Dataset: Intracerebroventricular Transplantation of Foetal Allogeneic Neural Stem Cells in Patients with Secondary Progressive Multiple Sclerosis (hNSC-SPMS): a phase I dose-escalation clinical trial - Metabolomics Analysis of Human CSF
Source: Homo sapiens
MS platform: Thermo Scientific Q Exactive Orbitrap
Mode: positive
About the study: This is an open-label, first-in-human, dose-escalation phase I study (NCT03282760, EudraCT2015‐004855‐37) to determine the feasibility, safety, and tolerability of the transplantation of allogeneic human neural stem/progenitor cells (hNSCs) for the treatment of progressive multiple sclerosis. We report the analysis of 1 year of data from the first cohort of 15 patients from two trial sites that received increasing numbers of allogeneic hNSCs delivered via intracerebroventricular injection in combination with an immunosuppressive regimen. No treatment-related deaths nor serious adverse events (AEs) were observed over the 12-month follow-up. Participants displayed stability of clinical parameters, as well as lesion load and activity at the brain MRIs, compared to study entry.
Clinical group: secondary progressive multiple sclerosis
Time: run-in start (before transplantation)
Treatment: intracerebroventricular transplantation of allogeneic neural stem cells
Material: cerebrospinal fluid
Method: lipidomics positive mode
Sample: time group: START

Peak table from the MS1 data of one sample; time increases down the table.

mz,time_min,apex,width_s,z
253.996,0.76,6.0e4,9,-
288.078,0.76,5.4e4,10,-
284.029,0.76,5.3e4,8,-
191.000,0.76,5.2e4,5,-
254.014,0.76,5.1e4,6,-
419.077,0.76,5.0e4,5,-
413.061,0.76,5.0e4,5,-
419.065,0.76,5.0e4,6,-
192.979,0.76,5.0e4,5,-
208.031,0.76,4.8e4,6,-
270.068,0.76,4.7e4,6,-
357.139,0.76,4.4e4,6,-
289.076,0.76,4.3e4,8,-
179.877,0.76,3.7e4,6,-
308.116,0.76,3.7e4,5,-
191.092,0.76,2.2e4,18,-
144.102,0.76,1.8e4,23,-
611.166,0.79,3.3e4,32,-
310.236,0.79,2.2e4,15,-
277.216,0.79,2.0e4,27,-
163.063,0.79,1.9e4,23,-
397.201,0.81,2.6e5,6,1
446.253,0.81,2.6e5,6,1
846.440,0.81,2.1e5,5,1
295.117,0.81,1.9e5,8,-
519.196,0.81,1.8e5,8,1
135.080,0.81,1.5e5,8,-
488.300,0.81,1.3e5,8,-
516.332,0.81,1.1e5,8,-
529.291,0.81,1.1e5,8,1
455.253,0.81,9.2e4,5,-
504.296,0.81,9.0e4,6,-
490.280,0.81,7.4e4,10,-
513.006,0.81,4.5e4,30,-
521.136,0.81,4.3e4,64,-
133.065,0.81,3.7e4,5,-
515.275,0.81,3.0e4,5,-
371.316,0.81,2.7e4,41,-
151.024,0.81,2.3e4,15,-
582.207,0.81,2.1e4,22,-
289.993,0.81,2.1e4,18,-
446.980,0.81,2.0e4,21,-
206.077,0.83,6.9e4,55,-
404.993,0.83,5.9e4,36,-
255.193,0.83,4.9e4,5,-
173.128,0.83,4.7e4,64,-
486.995,0.83,4.3e4,35,-
292.227,0.83,3.5e4,27,-
184.057,0.83,2.5e4,36,-
568.999,0.83,2.3e4,20,-
242.089,0.83,1.9e4,21,-
222.055,0.85,6.5e4,60,-
199.039,0.85,4.9e4,59,-
471.018,0.85,4.1e4,37,-
448.117,0.85,3.2e4,41,-
157.097,0.85,2.1e4,21,-
562.129,0.85,1.9e4,17,-
142.035,0.87,1.7e5,64,1
167.048,0.87,1.1e5,61,-
183.061,0.87,1.1e5,74,-
203.093,0.87,3.2e4,31,-
206.175,0.87,2.2e4,37,-
244.103,0.89,7.5e4,81,-
227.106,0.89,6.8e4,70,-
183.098,0.89,3.4e4,40,-
390.017,0.89,2.3e4,27,-
280.954,0.89,2.3e4,19,-
420.970,0.89,2.2e4,18,-
384.977,0.89,1.7e4,12,-
353.069,0.91,5.2e4,10,-
431.315,0.93,6.9e4,8,-
431.004,0.93,4.4e4,35,-
200.201,0.93,4.0e4,7,-
350.002,0.93,2.3e4,27,-
139.123,0.93,2.2e4,33,-
319.055,0.93,2.2e4,14,-
225.072,0.93,2.1e4,16,-
486.095,0.96,7.8e4,5,-
387.193,0.96,2.8e4,5,-
399.178,0.96,2.4e4,18,-
176.023,0.96,1.8e4,17,-
158.012,0.98,1.1e5,60,-
318.240,0.98,7.5e4,16,-
335.125,0.98,4.5e4,23,-
221.087,0.98,4.0e4,36,-
228.269,0.98,3.9e4,10,-
354.311,0.98,3.3e4,9,-
427.088,0.98,2.4e4,5,-
363.156,0.98,2.1e4,17,-
209.128,0.98,1.9e4,12,-
168.113,0.98,1.8e4,17,-
195.054,0.98,1.5e4,8,-
263.237,0.98,1.5e4,7,-
141.139,0.98,1.4e4,8,-
301.141,1.00,1.5e5,8,1
349.000,1.00,5.9e4,52,-
179.076,1.00,4.5e4,39,-
209.081,1.00,3.5e4,17,-
397.141,1.00,2.7e4,13,-
489.224,1.00,2.3e4,17,-
